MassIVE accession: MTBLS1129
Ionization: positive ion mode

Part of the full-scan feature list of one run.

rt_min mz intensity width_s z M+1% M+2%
3.39 830.351 6.6e3 3 2 73 -
3.39 998.559 6.1e3 4 - - -
3.39 655.955 4.9e3 2 - - -
3.39 656.353 3.0e3 2 - - -
3.40 991.187 1.4e4 4 - - -
3.40 988.812 4.9e3 7 - - -
3.40 933.297 4.5e3 3 - - -
3.40 656.157 4.3e3 3 - - -
3.40 922.392 3.7e3 3 3 83 -
3.41 933.178 8.1e3 2 - - -
3.41 991.500 6.6e3 6 - - -
3.41 922.506 2.9e3 4 - - -
3.41 932.942 1.2e4 4 - - -
3.41 991.563 5.2e3 3 - - -
3.41 878.892 4.9e3 3 - - -
3.41 760.584 2.8e3 12 - - -
3.42 881.112 5.0e3 3 - - -
3.42 922.619 3.0e3 3 - - -
3.42 817.434 2.8e3 3 - - -
3.42 654.340 3.2e3 3 - - -
3.43 203.063 8.7e3 3 - - -
3.43 388.193 7.6e3 2 2 42 -
3.43 903.955 3.2e3 3 - - -
3.43 257.975 3.2e3 6 - - -
3.44 168.023 3.0e3 39 - - -
3.45 933.179 5.0e3 2 - - -
3.46 545.643 1.7e4 2 3 86 -
3.46 817.959 5.6e3 3 2 101 -
3.46 560.299 3.8e3 2 3 92 -
3.46 829.450 3.8e3 2 - - -
3.46 419.224 3.0e3 2 - - -
3.46 558.290 2.7e3 2 3 113 -
3.47 678.688 2.2e4 3 - - -
3.47 837.917 8.5e3 3 - - -
3.47 678.940 8.1e3 3 - - -
3.47 779.707 4.9e3 2 - - -
3.47 988.448 4.8e3 3 - - -
3.47 648.543 2.9e3 2 - - -
3.47 775.858 1.6e4 3 - - -
3.47 986.633 1.5e4 4 - - -
3.47 904.829 1.4e4 3 - - -
3.47 835.456 1.3e4 3 - - -
3.47 986.813 1.1e4 3 - - -
3.47 724.271 8.1e3 2 - - -
3.47 775.998 6.5e3 3 1 74 -
3.47 726.464 5.5e3 3 - - -
3.47 726.331 5.0e3 2 - - -
3.47 836.689 4.9e3 2 - - -
3.47 835.611 4.7e3 3 - - -
3.47 990.082 3.7e3 4 - - -
3.47 906.494 3.4e3 3 - - -
3.47 648.740 3.2e3 2 - - -
3.47 725.393 3.2e3 3 - - -
3.47 990.436 2.8e3 3 - - -
3.48 724.138 1.7e4 2 - - -
3.48 778.348 7.2e3 3 - - -
3.48 229.142 4.4e3 4 - - -
3.48 838.303 4.0e3 3 - - -
3.48 666.374 2.8e3 2 - - -
3.48 678.812 1.6e4 3 - - -
3.48 910.901 3.0e3 3 - - -
3.49 359.106 5.2e3 2 - - -
3.49 910.741 2.8e3 6 - - -
3.50 331.209 7.0e3 4 - - -
3.51 98.984 3.0e3 2 - - -
3.52 198.942 1.3e4 1 - - -
3.52 216.951 2.9e3 13 - - -
3.52 239.966 6.1e3 23 - - -
3.52 257.975 3.4e3 26 - - -
3.52 218.974 3.3e3 14 - - -
3.53 520.247 8.1e3 2 2 62 -
3.53 675.540 3.5e3 2 - - -
3.54 623.124 3.9e3 2 - - -
3.54 622.920 3.5e3 3 - - -
3.54 623.329 3.2e3 2 - - -
3.54 763.427 2.7e3 2 - - -
3.54 171.148 2.2e4 3 - - -
3.54 255.013 2.7e3 4 - - -
3.55 712.050 1.4e4 2 3 119 -
3.56 847.961 1.2e4 2 2 61 -
3.56 678.973 9.6e3 2 - - -
3.56 678.372 7.9e3 3 1 33 -
3.56 847.713 5.9e3 3 2 153 -
3.56 679.175 4.8e3 3 - - -
3.56 689.878 3.5e3 3 - - -
3.56 857.696 3.2e3 3 - - -
3.56 686.565 3.1e3 3 - - -
3.56 662.390 3.1e3 2 - - -
3.56 678.576 1.5e4 2 - - -
3.56 648.764 4.4e3 2 2 59 -
3.56 686.362 4.1e3 3 - - -
3.56 686.162 3.5e3 2 - - -
3.56 904.493 2.9e3 4 - - -
3.57 779.734 5.7e3 3 - - -
3.58 126.989 3.2e3 4 - - -
3.60 613.342 5.3e3 2 2 64 -
3.60 695.881 1.5e4 2 2 73 -
3.60 476.908 9.2e3 2 3 84 -
3.60 714.854 7.2e3 2 2 75 -
3.61 706.870 7.1e3 2 2 78 -
3.61 607.552 5.4e3 2 2 45 -
3.61 703.576 5.1e3 15 - - -
3.61 607.302 4.0e3 2 2 113 -
3.61 810.066 2.9e3 2 - - -
3.62 149.060 1.1e4 3 - - -
3.62 236.168 4.7e3 4 - - -
3.62 177.953 3.4e3 32 - - -
3.62 430.331 6.2e3 2 - - -
3.62 295.049 3.2e3 3 - - -
3.63 656.062 1.1e4 3 - - -
3.63 524.852 5.6e3 3 - - -
3.63 861.430 1.5e4 3 3 155 -
3.63 525.051 8.1e3 3 - - -
3.63 655.810 7.2e3 3 2 113 -
3.63 525.254 6.7e3 2 - - -
3.63 656.564 4.4e3 3 - - -
3.63 525.455 4.0e3 2 - - -
3.63 869.082 3.6e3 2 - - -
3.63 786.599 3.3e3 7 - - -
3.64 874.411 4.2e3 2 3 88 -
3.64 312.155 3.4e3 2 - - -
3.65 167.548 3.6e3 26 - - -
3.65 921.907 4.8e3 3 - - -
3.65 768.587 4.4e3 2 - - -
3.65 768.420 4.4e3 3 3 85 -
3.65 768.263 4.2e3 2 - - -
3.65 124.086 3.8e3 62 - - -
3.65 922.106 3.7e3 3 - - -
3.65 331.207 3.2e3 2 - - -
3.66 371.264 3.4e3 21 2 40 -
3.66 921.703 2.8e3 3 - - -
3.66 255.942 1.0e4 3 - - -
3.67 688.047 5.3e3 2 3 114 -
3.67 282.907 2.7e3 6 - - -
3.68 884.882 2.1e4 2 - - -
3.68 884.481 1.9e4 3 1 19 -
3.68 885.079 1.3e4 3 - - -
3.68 743.724 6.3e3 2 2 47 -
3.68 743.559 5.7e3 3 3 86 -
3.68 892.465 4.7e3 2 - - -
3.68 892.267 4.2e3 3 - - -
3.68 741.059 3.2e3 2 - - -
3.68 126.992 3.2e3 3 - - -
3.68 892.671 3.0e3 2 - - -
3.68 737.236 2.1e4 3 3 105 -
3.68 737.736 1.5e4 2 - - -
3.68 737.067 8.3e3 3 1 57 -
3.68 884.278 7.2e3 3 - - -
3.68 711.401 7.0e3 2 2 89 -
3.68 885.279 6.8e3 2 - - -
3.68 744.057 3.6e3 2 - - -
3.68 892.066 3.6e3 3 - - -
3.69 61.008 3.5e3 99 - - -
3.69 126.989 3.0e3 12 - - -
3.69 342.082 2.9e3 2 - - -
3.69 185.115 3.3e3 12 - - -
3.70 218.151 4.0e3 19 - - -
3.71 726.900 4.4e3 3 - - -
3.71 726.641 4.4e3 1 2 72 -
3.71 218.974 3.1e3 11 - - -
3.71 726.393 2.9e3 3 - - -
3.73 815.032 3.5e3 2 - - -
3.73 761.592 3.4e3 10 - - -
3.73 814.830 3.0e3 3 - - -
3.74 239.969 5.9e3 3 - - -
3.74 814.638 3.9e3 2 - - -
3.74 255.942 8.9e3 4 - - -
3.74 759.568 3.2e3 8 - - -
3.74 257.979 2.9e3 3 - - -
3.75 337.226 7.4e3 2 - - -
3.75 703.573 3.8e3 7 - - -
3.75 764.414 3.6e3 3 3 81 -
3.76 272.933 6.9e3 45 - - -
3.76 784.586 3.8e3 3 - - -
3.77 946.505 5.2e3 3 - - -
3.77 853.665 4.9e3 3 - - -
3.77 934.006 3.5e3 2 - - -
3.77 766.076 3.5e3 3 - - -
3.77 946.908 3.5e3 2 - - -
3.77 785.590 3.4e3 2 - - -
3.77 789.252 3.4e3 1 - - -
3.77 913.691 2.0e4 3 - - -
3.77 921.685 1.2e4 3 1 21 -
3.77 921.481 1.0e4 2 - - -
3.77 765.576 6.7e3 3 3 76 -
3.77 918.497 5.9e3 3 - - -
3.77 922.288 5.7e3 2 - - -
3.77 853.462 5.6e3 3 - - -
3.77 918.695 5.5e3 3 - - -
3.77 765.407 5.1e3 3 2 99 -
3.77 788.919 4.8e3 3 - - -
3.77 767.899 4.6e3 3 - - -
3.77 893.248 4.6e3 3 - - -
3.77 747.611 4.3e3 3 - - -
3.77 946.704 4.2e3 3 - - -
3.77 747.409 4.0e3 3 - - -
3.77 853.863 4.0e3 2 - - -
3.77 918.881 3.8e3 2 - - -
3.77 925.881 3.7e3 2 - - -
3.77 929.476 3.6e3 3 - - -
3.77 946.300 3.5e3 2 - - -
3.77 926.278 3.4e3 2 - - -
3.77 653.500 3.4e3 2 - - -
3.77 771.887 3.1e3 3 - - -
3.77 773.171 3.0e3 2 - - -
3.77 773.416 2.9e3 3 - - -
3.78 914.696 2.2e4 3 - - -
3.78 768.239 1.7e4 3 - - -
3.78 921.885 1.2e4 3 - - -
3.78 768.071 1.2e4 3 3 119 -
3.78 768.569 1.1e4 3 - - -
3.78 922.083 9.0e3 3 - - -
3.78 658.776 6.6e3 3 - - -
3.78 658.631 6.2e3 2 - - -
3.78 653.213 4.9e3 2 - - -
3.78 658.494 4.9e3 2 - - -
3.78 918.684 4.8e3 2 - - -
3.78 853.258 4.8e3 2 - - -
3.78 892.996 4.7e3 3 - - -
3.78 658.918 4.7e3 3 - - -
3.78 918.284 4.6e3 3 - - -
3.78 653.070 4.6e3 2 - - -
3.78 653.356 4.5e3 2 - - -
3.78 768.911 4.2e3 2 - - -
3.78 774.402 4.1e3 3 3 82 -
3.78 789.086 4.0e3 3 - - -
3.78 921.280 3.7e3 3 - - -
3.78 747.215 3.5e3 2 - - -
3.78 929.270 3.5e3 2 - - -
3.78 659.063 3.4e3 2 - - -
3.78 929.073 3.2e3 2 - - -
3.78 933.759 3.1e3 3 2 90 -
3.78 868.473 2.9e3 3 - - -
3.78 771.900 2.9e3 3 - - -
3.78 767.910 5.1e3 3 - - -
3.78 926.074 3.1e3 2 - - -
3.78 658.349 2.9e3 2 - - -
3.78 919.087 2.9e3 3 - - -
3.79 385.147 2.1e4 2 - - -
3.79 774.560 3.3e3 3 - - -
3.80 255.945 9.5e3 9 - - -
3.80 239.969 5.3e3 3 - - -
3.80 780.548 3.7e3 4 - - -
3.80 818.728 3.3e3 3 3 135 -
3.80 732.552 2.8e3 3 - - -
3.81 759.569 3.3e3 4 - - -
3.82 239.966 5.7e3 19 - - -
3.82 844.656 8.4e3 3 - - -
3.82 851.839 4.4e3 2 - - -
3.82 204.175 3.8e3 2 - - -
3.82 851.650 3.3e3 3 - - -
3.83 844.251 1.4e4 2 - - -
3.83 844.048 1.2e4 2 - - -
3.83 844.453 1.1e4 2 - - -
3.83 844.855 4.6e3 2 - - -
3.83 843.848 4.5e3 3 - - -
3.83 710.034 3.1e3 2 - - -
3.83 872.226 3.7e3 2 - - -
3.83 315.177 3.0e3 3 - - -
3.83 852.050 3.0e3 2 - - -
3.83 398.761 2.8e3 17 - - -
3.84 782.564 5.3e3 9 - - -
3.84 758.568 7.3e3 19 - - -
3.85 785.051 2.9e3 3 3 137 -
3.85 787.614 3.1e3 3 - - -
3.86 866.673 3.4e3 3 - - -
3.86 866.866 4.5e3 3 - - -
3.87 809.429 3.2e3 4 - - -
3.88 861.079 2.8e3 2 - - -
3.89 806.563 4.2e3 4 - - -
3.90 808.586 3.6e3 6 - - -
3.90 734.561 3.4e3 3 - - -
3.90 783.572 3.3e3 7 - - -
3.90 838.503 3.2e3 3 - - -
3.91 961.145 2.8e3 2 - - -
3.91 861.257 2.9e3 2 - - -
3.92 810.602 3.7e3 4 - - -
3.93 761.595 6.3e3 2 - - -
3.93 908.736 5.8e3 2 - - -
3.94 785.590 1.1e4 3 - - -
3.94 786.599 9.7e3 23 - - -
3.94 908.985 5.8e3 2 - - -
3.94 981.775 4.7e3 3 - - -
3.94 723.319 4.5e3 3 - - -
3.94 950.245 3.8e3 4 - - -
3.95 782.568 8.3e3 8 - - -
3.95 942.569 7.7e3 3 - - -
3.95 760.585 1.6e4 24 - - -
3.95 883.413 8.9e3 4 - - -
3.95 399.770 4.2e3 28 - - -
3.95 744.085 3.0e3 1 - - -
3.96 831.681 4.9e3 3 - - -
3.96 797.058 2.3e4 1 - - -
3.96 946.500 1.0e4 2 - - -
3.96 808.587 3.4e3 4 - - -
3.97 841.280 2.3e4 4 - - -
3.97 721.432 1.9e4 4 - - -
3.97 797.270 1.7e4 3 - - -
3.97 890.883 1.5e4 4 - - -
3.97 757.456 1.5e4 3 - - -
3.97 841.564 1.3e4 4 - - -
3.97 946.377 1.2e4 5 - - -
3.97 891.002 1.0e4 6 - - -
3.97 883.600 6.2e3 2 - - -
3.97 759.562 3.1e3 4 - - -
3.97 763.406 3.0e3 2 - - -
3.97 721.290 2.2e4 4 - - -
3.97 890.711 2.1e4 4 - - -
3.97 688.552 2.0e4 5 - - -
3.97 890.830 1.6e4 4 - - -
3.97 841.506 1.5e4 3 - - -
3.97 688.688 1.1e4 5 - - -
3.97 784.583 7.0e3 17 - - -
3.97 688.820 6.0e3 2 - - -
3.97 740.195 3.2e3 2 - - -
3.98 942.236 9.8e3 7 - - -
3.98 723.192 5.4e3 2 - - -
3.98 874.105 2.7e3 3 - - -
3.98 783.579 5.8e3 11 - - -
3.98 831.323 4.5e3 3 - - -
3.98 787.600 4.2e3 5 - - -
3.98 829.799 4.1e3 3 - - -
3.98 940.503 3.4e3 3 - - -
3.99 829.743 4.6e3 3 - - -
3.99 856.206 3.7e3 2 - - -
4.00 783.699 3.2e3 1 - - -
4.00 936.675 3.3e3 2 - - -
4.00 690.235 3.3e3 2 - - -
4.01 841.448 1.2e4 3 - - -
4.01 934.559 4.7e3 3 - - -
4.01 412.778 2.9e3 25 - - -
4.01 198.942 1.2e4 1 - - -
4.02 662.232 4.8e3 3 - - -
4.03 255.945 8.3e3 8 - - -
4.03 756.691 7.3e3 5 - - -
4.03 690.892 6.0e3 2 - - -
4.04 836.083 9.9e3 4 - - -
4.04 756.546 9.9e3 3 - - -
4.04 808.579 4.5e3 3 - - -
4.04 831.616 3.0e3 1 - - -
4.05 946.439 5.8e3 3 - - -
4.05 788.621 3.7e3 2 - - -
4.05 881.779 3.3e3 3 - - -
4.05 797.166 8.8e3 2 - - -
4.06 841.560 5.6e3 3 - - -
4.07 890.880 5.4e3 2 - - -
4.08 787.610 3.9e3 7 - - -
4.08 949.013 5.2e3 3 - - -
4.08 846.945 4.3e3 3 - - -
4.08 832.595 3.5e3 5 - - -
4.08 806.569 3.1e3 3 - - -
4.08 808.589 3.0e3 3 - - -
4.09 885.634 1.5e4 3 - - -
4.09 983.881 1.0e4 3 - - -
4.09 916.416 4.7e3 2 - - -
4.09 785.418 3.3e3 3 - - -
4.09 847.107 3.0e3 2 - - -
4.10 794.221 4.7e3 3 - - -
4.10 239.969 4.6e3 3 - - -
4.12 946.318 3.7e3 5 - - -
4.12 788.614 3.6e3 5 - - -
4.12 294.205 2.7e3 2 - - -
4.13 296.118 4.0e3 2 - - -
4.13 299.112 4.0e3 3 - - -
4.14 788.623 2.9e3 6 - - -
4.15 808.579 3.9e3 4 - - -
4.15 988.589 1.3e4 3 - - -
4.15 991.063 4.7e3 3 - - -
4.15 936.111 3.1e3 2 - - -
4.16 933.890 6.4e3 3 - - -
4.16 948.994 3.6e3 3 - - -
4.16 992.348 3.5e3 3 - - -
4.16 988.472 8.9e3 3 - - -
4.16 991.000 6.1e3 4 - - -
4.16 992.115 3.6e3 4 - - -
4.17 987.533 4.5e3 2 - - -
4.17 375.233 2.9e3 2 - - -
4.18 780.548 3.5e3 2 - - -
4.19 797.115 4.0e3 6 - - -
4.21 255.945 8.0e3 4 - - -
4.21 261.110 3.4e3 2 - - -
4.21 357.137 3.2e3 3 - - -
4.22 255.942 7.7e3 10 - - -
4.22 266.174 5.5e3 2 - - -
4.22 226.178 3.9e3 1 - - -
4.24 855.363 2.7e3 3 - - -
4.24 836.188 2.9e3 3 - - -
4.25 934.311 5.0e3 3 - - -
4.26 272.936 5.5e3 3 - - -
4.26 851.704 2.3e4 4 - - -
4.26 929.309 2.1e4 2 - - -
4.26 932.669 4.7e3 5 - - -
4.26 730.245 4.0e3 3 - - -
4.27 851.787 2.3e4 5 - - -
4.27 851.952 1.5e4 6 - - -
4.27 239.969 5.0e3 8 - - -
4.27 931.216 3.6e3 3 - - -
4.27 479.143 1.9e4 4 1 17 100
4.27 247.244 1.3e4 3 - - -
4.27 786.496 9.2e3 3 - - -
